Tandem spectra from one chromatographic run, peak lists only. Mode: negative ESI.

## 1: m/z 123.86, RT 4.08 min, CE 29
[59.80, 6]  [61.09, 2]  [61.74, 100]  [79.11, 22]  [79.79, 59]  [90.80, 3]  [104.99, 9]  [123.82, 56]

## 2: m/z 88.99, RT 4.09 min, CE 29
[58.94, 1]  [71.04, 1]  [88.68, 100]

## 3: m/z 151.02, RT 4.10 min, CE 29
[88.81, 4]  [98.68, 6]  [99.85, 15]  [106.94, 4]  [118.83, 9]  [121.89, 6]  [130.90, 7]  [132.91, 21]  [135.91, 3]  [150.86, 100]

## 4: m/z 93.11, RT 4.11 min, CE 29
[89.99, 1]  [92.81, 100]

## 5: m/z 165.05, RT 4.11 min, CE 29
[73.77, 13]  [120.90, 19]  [132.92, 15]  [135.80, 17]  [136.87, 56]  [146.40, 14]  [147.08, 100]  [148.19, 14]  [148.90, 32]  [164.91, 27]

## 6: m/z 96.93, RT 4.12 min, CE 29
[52.76, 3]  [96.68, 100]

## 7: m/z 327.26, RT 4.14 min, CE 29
[170.92, 100]  [172.06, 9]  [200.94, 18]  [211.17, 12]  [221.02, 7]  [229.10, 23]  [238.98, 10]  [291.18, 32]  [292.38, 5]  [309.22, 18]

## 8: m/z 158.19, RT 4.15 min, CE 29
[157.29, 7]  [158.16, 100]

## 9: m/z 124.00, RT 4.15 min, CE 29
[59.76, 7]  [61.75, 4]  [78.98, 4]  [79.67, 4]  [90.75, 11]  [104.85, 1]  [120.99, 2]  [123.87, 100]

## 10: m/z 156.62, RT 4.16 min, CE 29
[156.08, 16]  [157.06, 100]

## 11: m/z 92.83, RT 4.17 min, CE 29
[59.89, 1]  [92.80, 100]

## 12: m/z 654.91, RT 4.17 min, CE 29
[327.24, 100]

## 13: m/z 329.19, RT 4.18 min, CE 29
[171.09, 21]  [172.00, 20]  [210.13, 18]  [211.07, 26]  [212.11, 45]  [222.07, 19]  [229.20, 48]  [230.15, 100]  [292.18, 83]  [310.20, 32]

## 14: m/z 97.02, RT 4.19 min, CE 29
[52.64, 3]  [96.73, 100]

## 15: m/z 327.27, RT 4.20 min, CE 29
[171.02, 92]  [209.02, 16]  [211.14, 37]  [220.97, 14]  [229.08, 100]  [230.15, 9]  [239.07, 16]  [291.26, 94]  [292.29, 17]  [309.21, 44]

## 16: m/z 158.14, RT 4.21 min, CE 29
[157.08, 14]  [158.01, 100]

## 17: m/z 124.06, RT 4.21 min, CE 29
[59.85, 10]  [61.72, 90]  [79.20, 19]  [79.85, 59]  [90.90, 10]  [94.86, 3]  [96.81, 4]  [104.89, 6]  [123.85, 100]

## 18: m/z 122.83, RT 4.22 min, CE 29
[58.76, 2]  [59.85, 2]  [77.78, 3]  [79.75, 2]  [90.73, 3]  [92.97, 1]  [104.84, 2]  [122.79, 100]

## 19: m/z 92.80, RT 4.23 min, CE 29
[61.92, 1]  [92.80, 100]

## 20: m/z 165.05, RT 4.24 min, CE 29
[73.84, 22]  [100.64, 17]  [101.89, 28]  [120.85, 17]  [132.90, 17]  [135.94, 24]  [136.90, 84]  [146.77, 100]  [148.77, 35]  [164.93, 17]

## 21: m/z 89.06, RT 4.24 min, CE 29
[87.74, 22]  [88.83, 100]

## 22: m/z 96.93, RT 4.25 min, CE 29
[52.69, 3]  [96.80, 100]

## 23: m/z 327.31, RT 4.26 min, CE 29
[170.92, 100]  [183.11, 9]  [201.10, 22]  [211.00, 19]  [228.97, 32]  [239.04, 11]  [291.18, 58]  [292.26, 9]  [309.11, 63]  [310.17, 12]

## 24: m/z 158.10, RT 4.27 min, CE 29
[157.23, 16]  [158.11, 100]

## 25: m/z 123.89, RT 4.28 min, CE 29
[59.82, 11]  [61.76, 81]  [79.24, 31]  [79.89, 38]  [90.70, 11]  [104.92, 8]  [123.78, 100]

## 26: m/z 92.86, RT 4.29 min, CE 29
[60.97, 1]  [92.81, 100]

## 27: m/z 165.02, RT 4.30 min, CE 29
[73.81, 26]  [74.80, 27]  [101.92, 21]  [120.94, 23]  [132.85, 27]  [135.99, 27]  [136.97, 86]  [146.85, 100]  [148.78, 36]  [164.81, 34]

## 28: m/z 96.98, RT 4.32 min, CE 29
[52.75, 3]  [96.64, 100]

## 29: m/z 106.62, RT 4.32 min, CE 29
[57.08, 1]  [73.97, 1]  [74.94, 1]  [85.83, 2]  [86.75, 1]  [90.96, 1]  [106.87, 100]

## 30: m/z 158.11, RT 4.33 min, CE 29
[157.03, 16]  [158.02, 100]

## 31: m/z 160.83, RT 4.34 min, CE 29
[58.73, 14]  [72.84, 18]  [88.80, 9]  [100.79, 13]  [112.94, 10]  [116.66, 100]  [130.90, 28]  [132.30, 11]  [132.92, 40]  [160.87, 28]

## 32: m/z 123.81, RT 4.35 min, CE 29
[59.79, 7]  [61.70, 74]  [71.07, 2]  [79.18, 24]  [79.82, 47]  [80.91, 3]  [90.60, 13]  [104.93, 6]  [123.85, 100]

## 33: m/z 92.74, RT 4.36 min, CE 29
[91.77, 15]  [92.89, 100]

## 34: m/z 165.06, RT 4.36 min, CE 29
[73.80, 21]  [101.81, 17]  [120.86, 31]  [132.91, 20]  [135.90, 25]  [136.83, 79]  [147.04, 100]  [148.20, 18]  [148.86, 27]  [164.95, 29]

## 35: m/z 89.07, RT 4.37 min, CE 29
[87.93, 28]  [88.81, 100]

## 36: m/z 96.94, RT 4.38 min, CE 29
[52.73, 2]  [66.94, 1]  [96.64, 100]

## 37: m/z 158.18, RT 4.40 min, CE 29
[157.07, 18]  [158.06, 100]

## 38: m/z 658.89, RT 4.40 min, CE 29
[210.98, 2]  [229.27, 4]  [329.18, 100]

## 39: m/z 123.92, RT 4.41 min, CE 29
[59.06, 3]  [59.88, 7]  [61.75, 100]  [77.93, 2]  [79.62, 80]  [90.85, 14]  [96.17, 3]  [104.88, 8]  [123.88, 97]

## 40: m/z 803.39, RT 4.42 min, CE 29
[727.42, 2]  [771.34, 100]  [772.37, 20]

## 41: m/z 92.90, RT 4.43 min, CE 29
[91.89, 13]  [92.78, 100]

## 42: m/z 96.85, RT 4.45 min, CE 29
[52.80, 3]  [96.65, 100]

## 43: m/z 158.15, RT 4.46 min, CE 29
[156.98, 22]  [158.04, 100]

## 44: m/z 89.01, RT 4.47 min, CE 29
[87.73, 26]  [88.75, 100]

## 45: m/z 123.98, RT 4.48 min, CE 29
[59.75, 14]  [61.63, 71]  [79.57, 81]  [90.80, 5]  [104.92, 7]  [123.86, 100]

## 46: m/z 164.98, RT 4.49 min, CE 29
[74.76, 12]  [101.90, 17]  [120.95, 9]  [132.91, 15]  [135.78, 12]  [136.86, 47]  [146.88, 100]  [148.02, 10]  [148.92, 33]  [164.99, 17]

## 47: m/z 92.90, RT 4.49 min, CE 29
[91.74, 10]  [92.75, 100]

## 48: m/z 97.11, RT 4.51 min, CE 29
[52.76, 100]

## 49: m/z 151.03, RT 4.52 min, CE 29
[88.86, 6]  [98.72, 10]  [99.74, 19]  [118.66, 7]  [121.73, 14]  [130.88, 9]  [131.94, 8]  [132.95, 24]  [135.92, 7]  [150.95, 100]

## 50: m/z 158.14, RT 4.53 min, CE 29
[112.95, 1]  [157.99, 100]

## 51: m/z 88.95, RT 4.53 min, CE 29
[87.74, 31]  [88.75, 100]

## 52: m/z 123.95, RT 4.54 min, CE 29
[58.70, 3]  [59.85, 9]  [61.80, 100]  [79.67, 80]  [90.83, 13]  [104.96, 7]  [123.85, 98]

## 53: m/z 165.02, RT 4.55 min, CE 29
[73.85, 14]  [74.75, 12]  [101.74, 13]  [120.92, 17]  [132.93, 13]  [135.90, 17]  [136.95, 44]  [146.91, 100]  [149.03, 44]  [164.93, 24]

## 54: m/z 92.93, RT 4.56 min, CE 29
[91.86, 7]  [92.78, 100]

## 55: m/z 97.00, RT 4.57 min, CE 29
[52.82, 2]  [96.68, 100]

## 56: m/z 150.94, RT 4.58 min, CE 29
[88.85, 4]  [98.72, 8]  [99.73, 16]  [118.77, 4]  [121.98, 9]  [122.88, 4]  [130.81, 8]  [131.96, 8]  [132.92, 23]  [150.98, 100]

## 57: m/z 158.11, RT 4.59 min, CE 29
[156.99, 24]  [158.01, 100]

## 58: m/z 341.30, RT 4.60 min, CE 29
[170.89, 16]  [192.91, 21]  [211.06, 34]  [225.16, 65]  [243.13, 100]  [244.17, 13]  [253.15, 13]  [291.09, 41]  [309.10, 10]  [323.20, 15]

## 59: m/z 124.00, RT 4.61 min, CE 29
[59.70, 4]  [61.70, 58]  [79.60, 55]  [90.77, 10]  [92.65, 3]  [104.99, 8]  [106.04, 2]  [123.84, 100]

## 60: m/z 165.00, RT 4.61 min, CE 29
[73.78, 13]  [74.76, 10]  [120.85, 10]  [132.92, 11]  [135.97, 13]  [136.98, 43]  [146.81, 100]  [147.86, 11]  [148.90, 35]  [164.96, 18]

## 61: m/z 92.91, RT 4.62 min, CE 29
[60.05, 1]  [60.90, 1]  [92.71, 100]

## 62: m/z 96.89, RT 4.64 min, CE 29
[52.64, 3]  [96.80, 100]

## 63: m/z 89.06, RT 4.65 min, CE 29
[87.81, 30]  [88.78, 100]

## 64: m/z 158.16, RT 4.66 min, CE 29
[112.93, 1]  [157.95, 100]

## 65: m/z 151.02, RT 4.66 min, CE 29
[98.89, 4]  [99.82, 14]  [107.67, 3]  [118.67, 9]  [121.07, 3]  [121.95, 8]  [130.90, 7]  [131.78, 6]  [132.84, 22]  [150.90, 100]

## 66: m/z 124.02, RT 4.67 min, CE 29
[59.68, 11]  [61.72, 65]  [79.06, 9]  [79.72, 49]  [80.62, 5]  [90.84, 10]  [96.74, 4]  [123.86, 100]

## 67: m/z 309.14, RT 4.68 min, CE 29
[211.10, 13]  [291.17, 100]

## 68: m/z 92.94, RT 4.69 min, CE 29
[91.81, 10]  [92.73, 100]

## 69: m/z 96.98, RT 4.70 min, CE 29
[52.68, 3]  [96.77, 100]

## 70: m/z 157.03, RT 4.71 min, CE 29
[112.85, 1]  [156.98, 100]

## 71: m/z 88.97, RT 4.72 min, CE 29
[59.07, 1]  [88.78, 100]

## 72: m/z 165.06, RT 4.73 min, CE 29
[73.87, 16]  [74.80, 12]  [92.83, 11]  [132.90, 16]  [135.95, 10]  [136.94, 53]  [146.88, 100]  [147.99, 12]  [148.95, 33]  [164.93, 20]

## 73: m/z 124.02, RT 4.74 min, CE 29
[59.79, 10]  [61.79, 81]  [79.11, 15]  [79.73, 68]  [90.70, 13]  [96.81, 6]  [104.73, 12]  [108.86, 2]  [123.81, 100]

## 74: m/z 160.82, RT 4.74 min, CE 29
[72.76, 17]  [100.41, 13]  [101.05, 14]  [112.79, 14]  [114.84, 9]  [115.95, 12]  [116.85, 100]  [130.76, 35]  [132.79, 52]  [160.99, 29]

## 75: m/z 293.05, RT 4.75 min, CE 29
[221.17, 28]  [236.04, 100]

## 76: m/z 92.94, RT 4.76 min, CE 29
[72.93, 1]  [92.62, 100]

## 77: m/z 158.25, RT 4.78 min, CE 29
[112.92, 1]  [113.95, 1]  [114.72, 2]  [128.93, 1]  [138.92, 1]  [157.99, 100]

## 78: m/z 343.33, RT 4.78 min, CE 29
[193.09, 24]  [211.04, 37]  [224.98, 61]  [226.14, 9]  [243.05, 100]  [244.12, 12]  [293.27, 54]  [311.25, 59]  [312.32, 11]  [325.33, 25]

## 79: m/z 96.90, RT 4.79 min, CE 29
[52.71, 3]  [96.71, 100]

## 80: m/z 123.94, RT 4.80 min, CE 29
[59.85, 6]  [61.14, 7]  [61.75, 54]  [78.83, 9]  [79.82, 45]  [90.75, 13]  [97.01, 1]  [104.90, 14]  [107.85, 1]  [123.83, 100]

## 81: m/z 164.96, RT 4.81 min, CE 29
[73.84, 13]  [101.80, 17]  [120.91, 12]  [132.78, 19]  [135.81, 14]  [136.85, 54]  [146.85, 100]  [147.93, 13]  [148.88, 39]  [164.99, 24]

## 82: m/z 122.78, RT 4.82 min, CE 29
[58.77, 2]  [59.68, 3]  [77.78, 2]  [90.75, 3]  [92.97, 1]  [95.10, 1]  [101.92, 1]  [104.73, 1]  [109.02, 1]  [122.83, 100]

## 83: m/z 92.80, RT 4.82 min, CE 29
[60.89, 1]  [92.79, 100]

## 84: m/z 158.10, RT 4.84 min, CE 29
[112.91, 1]  [128.99, 1]  [139.01, 1]  [158.06, 100]

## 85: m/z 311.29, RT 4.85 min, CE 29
[170.98, 10]  [292.46, 13]  [293.21, 100]  [294.31, 4]

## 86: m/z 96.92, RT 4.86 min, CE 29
[52.73, 4]  [96.76, 100]

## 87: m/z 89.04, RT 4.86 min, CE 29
[87.86, 30]  [88.79, 100]

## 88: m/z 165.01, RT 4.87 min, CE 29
[100.91, 11]  [101.78, 13]  [120.83, 13]  [132.93, 11]  [135.86, 14]  [136.86, 52]  [146.90, 100]  [148.03, 13]  [148.91, 34]  [165.01, 20]

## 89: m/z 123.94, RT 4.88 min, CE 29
[59.79, 11]  [61.15, 6]  [61.81, 86]  [78.73, 9]  [79.69, 61]  [90.84, 10]  [96.88, 4]  [104.75, 8]  [107.90, 2]  [123.80, 100]

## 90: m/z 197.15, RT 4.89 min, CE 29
[153.00, 41]  [179.04, 100]  [180.19, 3]  [180.96, 5]

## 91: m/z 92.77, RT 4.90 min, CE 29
[58.91, 1]  [72.90, 1]  [73.90, 1]  [89.97, 1]  [92.83, 100]

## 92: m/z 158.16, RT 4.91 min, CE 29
[113.00, 1]  [113.96, 1]  [114.82, 1]  [128.92, 1]  [138.97, 1]  [158.03, 100]

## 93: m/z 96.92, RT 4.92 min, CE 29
[52.53, 3]  [64.92, 1]  [96.75, 100]

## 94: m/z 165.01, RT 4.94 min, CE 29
[74.82, 14]  [100.96, 12]  [101.85, 14]  [120.84, 13]  [132.77, 15]  [136.84, 48]  [146.89, 100]  [148.03, 15]  [148.85, 34]  [164.95, 27]

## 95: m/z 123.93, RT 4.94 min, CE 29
[59.64, 11]  [61.76, 40]  [78.58, 4]  [79.61, 37]  [90.78, 11]  [104.94, 9]  [108.02, 1]  [123.86, 100]

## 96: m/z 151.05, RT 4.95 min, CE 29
[99.01, 5]  [99.86, 7]  [106.77, 4]  [107.85, 6]  [118.73, 5]  [121.93, 7]  [130.95, 9]  [131.81, 9]  [132.90, 24]  [150.89, 100]

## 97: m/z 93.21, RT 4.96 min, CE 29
[72.97, 39]  [73.89, 100]

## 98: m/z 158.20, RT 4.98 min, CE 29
[112.81, 1]  [114.84, 2]  [128.85, 1]  [139.04, 1]  [158.06, 100]

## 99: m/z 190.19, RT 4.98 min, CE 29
[189.29, 12]  [190.17, 100]

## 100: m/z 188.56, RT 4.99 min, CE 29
[145.03, 1]  [162.90, 1]  [169.10, 1]  [188.21, 100]

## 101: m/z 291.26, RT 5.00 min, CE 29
[164.90, 34]  [166.06, 4]  [247.09, 33]  [248.13, 6]  [273.18, 100]  [274.22, 18]

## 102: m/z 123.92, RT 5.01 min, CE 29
[58.92, 2]  [59.70, 11]  [61.67, 44]  [79.73, 24]  [90.55, 18]  [92.89, 1]  [95.91, 2]  [123.87, 100]

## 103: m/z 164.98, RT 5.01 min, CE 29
[73.78, 14]  [74.77, 13]  [101.84, 22]  [132.88, 19]  [135.94, 15]  [136.85, 58]  [146.80, 100]  [147.85, 16]  [148.77, 38]  [164.93, 22]

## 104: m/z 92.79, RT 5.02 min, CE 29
[91.66, 10]  [92.71, 100]

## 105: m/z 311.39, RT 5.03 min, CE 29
[170.95, 52]  [171.96, 9]  [195.10, 7]  [197.17, 6]  [201.01, 28]  [211.02, 10]  [275.16, 28]  [292.12, 41]  [293.23, 100]  [294.20, 17]

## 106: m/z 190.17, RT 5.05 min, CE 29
[144.82, 2]  [146.79, 1]  [162.85, 1]  [172.02, 1]  [172.97, 3]  [176.07, 1]  [190.16, 100]

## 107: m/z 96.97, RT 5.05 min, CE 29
[52.59, 2]  [66.00, 1]  [96.66, 100]

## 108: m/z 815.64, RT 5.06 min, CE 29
[537.45, 62]  [538.43, 15]  [555.42, 2]  [559.35, 100]  [560.35, 21]

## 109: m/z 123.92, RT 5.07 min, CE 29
[59.87, 8]  [61.77, 45]  [78.94, 6]  [79.70, 32]  [90.75, 14]  [104.83, 6]  [123.83, 100]

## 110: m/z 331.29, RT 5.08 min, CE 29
[313.28, 100]  [314.36, 24]  [331.28, 27]

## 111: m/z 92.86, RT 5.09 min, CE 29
[91.76, 8]  [92.75, 100]

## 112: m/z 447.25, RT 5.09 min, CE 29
[148.89, 8]  [158.82, 3]  [178.84, 3]  [267.11, 2]  [347.06, 8]  [416.56, 2]  [417.23, 18]  [418.34, 5]  [432.27, 3]  [447.14, 100]

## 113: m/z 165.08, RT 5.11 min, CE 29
[74.87, 11]  [100.70, 12]  [101.75, 14]  [102.76, 10]  [120.82, 11]  [132.97, 19]  [136.85, 49]  [146.99, 100]  [148.94, 41]  [164.86, 25]

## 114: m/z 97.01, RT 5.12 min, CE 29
[52.64, 2]  [65.00, 1]  [96.72, 100]

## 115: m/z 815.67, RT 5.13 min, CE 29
[537.38, 70]  [538.39, 15]  [559.38, 100]  [560.44, 26]

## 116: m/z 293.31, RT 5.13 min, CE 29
[171.02, 26]  [185.00, 6]  [195.07, 2]  [197.06, 2]  [235.99, 3]  [275.21, 100]  [276.22, 6]

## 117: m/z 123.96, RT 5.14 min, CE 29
[59.84, 12]  [61.60, 47]  [79.02, 4]  [79.71, 29]  [80.91, 2]  [90.77, 14]  [96.97, 3]  [104.63, 11]  [123.76, 100]

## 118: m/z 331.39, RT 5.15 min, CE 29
[313.29, 100]  [314.22, 24]  [331.32, 27]

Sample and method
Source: Nicotiana tabacum
Method: LC-MS negative ion mode, Thermo LTQ
Material: leaf
Strain: White Burley
Study: M-CMV infected Nicotiana tabacum
Accession: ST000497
